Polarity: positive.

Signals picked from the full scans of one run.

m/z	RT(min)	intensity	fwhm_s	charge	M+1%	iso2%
559.175	11.09	7.1e0	4	-	-	-
577.281	11.09	1.4e1	9	-	-	-
637.215	11.10	1.0e1	3	-	-	-
278.231	11.11	2.5e1	6	-	-	-
169.985	11.12	8.1e0	6	-	-	-
479.310	11.13	4.7e1	9	-	-	-
580.301	11.13	3.0e1	9	-	-	-
596.317	11.13	1.5e1	5	-	-	-
240.116	11.13	1.2e1	5	-	-	-
505.263	11.14	2.3e1	3	-	-	-
102.097	11.14	1.5e1	7	-	-	-
633.206	11.15	2.4e1	8	-	-	-
542.320	11.15	1.2e1	6	-	-	-
184.993	11.15	2.5e1	6	-	-	-
143.970	11.15	2.5e1	5	-	-	-
561.289	11.15	2.0e1	6	-	-	-
145.952	11.15	1.3e1	4	-	-	-
412.225	11.15	1.1e1	6	-	-	-
467.136	11.15	9.1e0	3	-	-	-
101.073	11.16	1.3e1	6	-	-	-
337.283	11.17	1.6e1	6	-	-	-
619.266	11.17	1.0e1	3	-	-	-
182.991	11.19	2.9e1	5	-	-	-
241.899	11.19	1.9e1	4	-	-	-
138.988	11.19	7.7e0	6	-	-	-
112.525	11.20	1.6e1	3	-	-	-
288.640	11.20	9.1e0	5	-	-	-
635.216	11.21	2.5e1	11	-	-	-
143.966	11.24	2.8e1	11	-	-	-
156.996	11.24	8.8e0	6	-	-	-
158.971	11.25	4.1e1	12	-	-	-
102.130	11.25	9.1e0	3	-	-	-
114.974	11.25	5.8e0	4	-	-	-
559.185	11.26	2.3e1	3	-	-	-
101.507	11.26	6.1e0	5	-	-	-
186.969	11.27	2.5e1	3	-	-	-
488.262	11.28	4.7e1	6	-	-	-
128.956	11.28	2.8e1	12	-	-	-
211.034	11.28	6.1e0	5	-	-	-
112.966	11.29	1.0e1	3	-	-	-
